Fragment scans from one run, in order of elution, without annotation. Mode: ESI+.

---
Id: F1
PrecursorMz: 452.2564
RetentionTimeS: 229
productMz: [89.061, 122.030, 143.091, 145.104, 155.088, 157.104, 159.121, 171.120, 211.152, 251.183, 277.203, 295.211, 296.215, 327.182, 345.195, 435.229, 449.283, 450.283]
rel: [165, 179, 161, 218, 213, 483, 358, 213, 163, 317, 357, 809, 260, 294, 212, 218, 1000, 323]

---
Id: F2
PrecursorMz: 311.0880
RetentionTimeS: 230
productMz: [92.052, 105.036, 108.047, 127.053, 141.056, 149.062, 154.064, 155.072, 156.014, 156.080, 157.083, 173.061, 218.028, 230.087, 245.108, 311.088]
rel: [127, 68, 391, 33, 44, 68, 85, 81, 388, 1000, 45, 84, 110, 37, 121, 159]

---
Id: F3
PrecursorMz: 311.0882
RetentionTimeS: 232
productMz: [92.052, 108.047, 109.050, 127.053, 141.056, 154.065, 155.072, 156.015, 156.080, 157.052, 157.083, 173.062, 218.028, 230.085, 245.109, 311.087]
rel: [167, 423, 22, 39, 45, 109, 61, 342, 1000, 23, 57, 93, 77, 49, 101, 139]

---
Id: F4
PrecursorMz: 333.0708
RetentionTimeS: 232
productMz: [105.036, 106.040, 137.063, 149.063, 150.067, 157.104, 159.120, 331.205, 333.070]
rel: [497, 46, 53, 1000, 103, 52, 50, 48, 114]

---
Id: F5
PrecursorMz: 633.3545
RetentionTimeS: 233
productMz: [89.062, 133.089, 137.062, 155.074, 199.103, 261.139, 311.087, 323.152, 333.069, 349.191, 437.244, 481.276, 608.336, 630.344, 630.844, 631.348, 631.852, 633.353]
rel: [180, 324, 45, 67, 45, 47, 82, 56, 53, 73, 57, 68, 44, 361, 227, 78, 53, 1000]

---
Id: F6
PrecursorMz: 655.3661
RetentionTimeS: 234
productMz: [89.062, 133.090, 155.082, 217.109, 261.134, 287.155, 305.164, 337.113, 338.117, 349.191, 393.217, 394.220, 437.245, 481.273, 652.357, 652.859, 653.361, 655.365]
rel: [83, 108, 38, 34, 49, 34, 71, 95, 140, 43, 55, 32, 130, 103, 409, 220, 113, 1000]

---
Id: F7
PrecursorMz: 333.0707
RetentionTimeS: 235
productMz: [105.035, 119.087, 123.085, 149.063, 150.067, 227.116, 255.115, 331.212]
rel: [434, 55, 43, 1000, 130, 58, 48, 66]

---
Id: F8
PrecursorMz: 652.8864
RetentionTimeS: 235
productMz: [87.045, 89.062, 95.052, 133.089, 155.077, 177.116, 199.097, 261.138, 287.155, 337.112, 338.115, 349.189, 393.220, 437.248, 534.225, 554.409, 555.405, 566.219]
rel: [40, 208, 47, 217, 38, 95, 35, 35, 41, 1000, 141, 52, 39, 44, 40, 67, 44, 40]

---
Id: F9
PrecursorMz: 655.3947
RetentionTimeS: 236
productMz: [89.062, 111.046, 133.089, 155.077, 177.116, 337.115, 338.117, 339.121, 349.194, 365.145, 437.246, 527.279, 534.237, 541.414, 566.219, 652.360, 652.863, 653.373]
rel: [696, 214, 1000, 150, 376, 729, 600, 138, 127, 150, 141, 129, 135, 278, 347, 455, 463, 294]

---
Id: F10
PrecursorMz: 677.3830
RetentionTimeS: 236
productMz: [89.062, 133.090, 217.109, 261.137, 305.165, 333.071, 337.112, 349.192, 365.144, 366.149, 393.218, 437.247, 481.277, 674.373, 674.874, 675.376, 675.876, 677.381]
rel: [73, 110, 30, 30, 32, 24, 107, 49, 269, 55, 28, 60, 42, 287, 196, 84, 26, 1000]

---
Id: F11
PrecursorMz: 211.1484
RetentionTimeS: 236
productMz: [84.962, 93.075, 95.052, 105.036, 105.074, 106.040, 109.106, 114.093, 119.087, 138.130, 149.063, 155.161, 157.021, 178.871, 211.146]
rel: [63, 71, 138, 1000, 81, 61, 50, 62, 43, 200, 485, 38, 56, 44, 52]

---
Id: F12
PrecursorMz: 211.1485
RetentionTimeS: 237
productMz: [77.041, 86.100, 95.053, 98.063, 105.036, 105.072, 106.041, 119.086, 138.133, 149.063, 154.079, 155.042, 211.151]
rel: [133, 72, 61, 148, 1000, 86, 55, 49, 108, 470, 97, 49, 51]

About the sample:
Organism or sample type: Homo sapiens
Acquired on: maXis
Study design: Preterm infants born to mothers with or without a history of asthma were followed in the NICU. Stool (FS) and breast milk feed (BMS) samples were profiled by untargeted LC-MS/MS to compare metabolomes between maternal asthma and control groups over the first weeks of life.
Method: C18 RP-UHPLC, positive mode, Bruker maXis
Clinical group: preterm infant
Material: infant stool
Data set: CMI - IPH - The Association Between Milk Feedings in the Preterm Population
